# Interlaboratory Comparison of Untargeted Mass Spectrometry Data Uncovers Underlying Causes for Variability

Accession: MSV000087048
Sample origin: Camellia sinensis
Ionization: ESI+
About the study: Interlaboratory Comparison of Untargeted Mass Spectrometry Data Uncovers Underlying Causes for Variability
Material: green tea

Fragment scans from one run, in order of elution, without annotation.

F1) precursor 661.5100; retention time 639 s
Strong, over 30% | 607.3903, 551.3265, 608.3939

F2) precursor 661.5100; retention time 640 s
Strong, over 30% | 607.3895, 551.3268

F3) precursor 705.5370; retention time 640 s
Strong, over 30% | 663.4517, 607.3852

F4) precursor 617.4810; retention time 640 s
Strong, over 30% | 617.4597
Weak, up to 10% | 617.5312, 617.1392, 617.3709

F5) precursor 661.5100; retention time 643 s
Strong, over 30% | 607.3934, 551.3277, 608.3945
Medium, 10 to 30% | 552.3325, 495.2695

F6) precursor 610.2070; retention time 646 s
Strong, over 30% | 355.0705, 356.0708
Medium, 10 to 30% | 221.0846, 357.0682, 281.0510
Weak, up to 10% | 415.0370, 222.0852, 282.0522, 489.0542, 400.9840, 358.0685, 371.0994, 266.9998, 416.0363, 283.0499

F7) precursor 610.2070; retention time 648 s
Strong, over 30% | 355.0704, 356.0712
Medium, 10 to 30% | 221.0849, 357.0686, 281.0515
Weak, up to 10% | 415.0364, 222.0861, 358.0706, 371.1030, 400.9861, 282.0522, 147.0664, 266.9983, 489.0573

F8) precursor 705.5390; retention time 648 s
Strong, over 30% | 607.3923, 663.4530, 608.4024, 664.4563, 551.3297, 552.3308
Medium, 10 to 30% | 608.3776, 495.2627, 579.3503, 133.0865

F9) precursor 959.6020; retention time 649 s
Strong, over 30% | 681.3405

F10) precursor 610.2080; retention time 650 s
Strong, over 30% | 355.0704, 356.0712
Medium, 10 to 30% | 221.0850, 357.0683, 281.0515
Weak, up to 10% | 415.0367, 282.0513, 400.9843, 222.0846, 489.0567, 266.9989, 358.0699, 371.1007, 147.0663, 416.0364

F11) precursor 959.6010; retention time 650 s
Strong, over 30% | 681.3455

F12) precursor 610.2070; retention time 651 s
Strong, over 30% | 355.0705, 356.0702
Medium, 10 to 30% | 357.0687, 221.0846, 281.0519
Weak, up to 10% | 415.0375, 222.0858, 282.0526, 371.1013, 400.9871, 266.9998, 489.0556, 595.4717, 358.0703, 147.0660, 223.0819, 416.0372

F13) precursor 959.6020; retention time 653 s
Strong, over 30% | 959.5689
Weak, up to 10% | 959.7587, 959.7068, 959.6609, 958.7057, 958.7808, 958.5806, 958.6467, 958.5237

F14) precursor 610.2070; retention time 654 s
Strong, over 30% | 355.0702, 356.0704
Medium, 10 to 30% | 221.0848, 357.0684, 281.0512
Weak, up to 10% | 415.0374, 282.0526, 222.0863, 358.0686, 371.1013, 489.0558, 400.9852, 266.9992, 283.0491, 147.0672, 416.0366

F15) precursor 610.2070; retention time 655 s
Strong, over 30% | 355.0706, 356.0712
Medium, 10 to 30% | 221.0848, 357.0683, 281.0516
Weak, up to 10% | 415.0352, 282.0518, 222.0862, 400.9842, 358.0685, 371.1022, 489.0558, 147.0672, 266.9994

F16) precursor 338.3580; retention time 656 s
Strong, over 30% | 256.2639
Medium, 10 to 30% | 257.2668
Weak, up to 10% | 298.3111

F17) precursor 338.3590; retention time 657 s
Strong, over 30% | 256.2637
Medium, 10 to 30% | 257.2669

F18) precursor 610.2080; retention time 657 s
Strong, over 30% | 355.0702, 356.0703
Medium, 10 to 30% | 221.0848, 357.0687, 281.0514
Weak, up to 10% | 415.0358, 282.0517, 222.0848, 358.0689, 489.0556, 400.9855, 371.1028, 147.0658, 266.9988, 416.0358

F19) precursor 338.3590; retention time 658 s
Strong, over 30% | 256.2640
Medium, 10 to 30% | 257.2676
Weak, up to 10% | 298.3113

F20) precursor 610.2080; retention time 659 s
Strong, over 30% | 355.0701, 356.0703
Medium, 10 to 30% | 221.0845, 357.0679, 281.0512
Weak, up to 10% | 415.0368, 222.0860, 358.0690, 266.9987, 282.0515, 489.0536, 400.9846, 371.1004, 223.0822, 283.0491, 147.0660

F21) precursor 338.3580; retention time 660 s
Strong, over 30% | 256.2636
Medium, 10 to 30% | 257.2674
Weak, up to 10% | 298.3115

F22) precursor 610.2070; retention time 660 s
Strong, over 30% | 355.0702, 356.0706
Medium, 10 to 30% | 221.0844, 357.0680, 281.0517
Weak, up to 10% | 415.0355, 282.0511, 222.0850, 371.1005, 400.9841, 489.0567, 358.0687, 147.0668, 266.9979

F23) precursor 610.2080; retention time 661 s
Strong, over 30% | 355.0702, 356.0703
Medium, 10 to 30% | 221.0845, 357.0684, 281.0511
Weak, up to 10% | 415.0353, 222.0856, 282.0521, 358.0675, 267.0000, 371.1005, 400.9845, 147.0663, 489.0539, 416.0371

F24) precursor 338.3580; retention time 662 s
Strong, over 30% | 256.2635
Medium, 10 to 30% | 257.2673
Weak, up to 10% | 298.3088, 321.3103, 303.2997, 83.0847, 97.1031

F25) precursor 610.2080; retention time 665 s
Strong, over 30% | 355.0702, 356.0710
Medium, 10 to 30% | 221.0844, 357.0688, 281.0521
Weak, up to 10% | 415.0360, 222.0853, 282.0520, 358.0671, 371.1009, 400.9837, 266.9991, 147.0666, 489.0543, 416.0374, 283.0504

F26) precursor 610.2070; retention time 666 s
Strong, over 30% | 355.0703, 356.0709
Medium, 10 to 30% | 221.0848, 357.0688, 281.0514
Weak, up to 10% | 415.0379, 282.0519, 222.0848, 371.1013, 358.0685, 147.0667, 489.0555, 400.9829, 266.9985

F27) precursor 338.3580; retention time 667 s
Strong, over 30% | 321.3160, 303.3056, 97.1017, 256.2639, 83.0862, 135.1175, 111.1177
Medium, 10 to 30% | 95.0861, 149.1330, 322.3195, 109.1020, 128.1083, 121.1015, 114.0924, 304.3081, 81.0708, 163.1492, 123.1178, 142.1237, 69.0703, 100.0767, 125.0965, 125.1336, 111.0814, 156.1395, 71.0861, 177.1646, 139.1124

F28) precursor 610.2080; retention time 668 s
Strong, over 30% | 355.0705, 356.0713
Medium, 10 to 30% | 221.0852, 357.0683, 281.0516
Weak, up to 10% | 415.0377, 282.0522, 222.0862, 358.0695, 147.0660, 400.9865, 489.0573, 371.1017, 266.9975, 283.0498, 416.0383

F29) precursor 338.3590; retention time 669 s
Strong, over 30% | 321.3154, 303.3050, 97.1019, 83.0861, 111.1174, 135.1174
Medium, 10 to 30% | 95.0861, 149.1329, 322.3184, 109.1019, 114.0922, 128.1078, 304.3083, 121.1019, 163.1488, 81.0705, 69.0701, 123.1177, 100.0763, 256.2642, 125.1331, 111.0811, 142.1230, 125.0964, 170.1543, 177.1648, 156.1391, 139.1127

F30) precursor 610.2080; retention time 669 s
Strong, over 30% | 355.0703, 356.0710
Medium, 10 to 30% | 221.0847, 357.0683, 281.0516
Weak, up to 10% | 415.0369, 222.0861, 282.0516, 358.0676, 371.1011, 489.0554, 400.9833, 266.9993, 147.0663
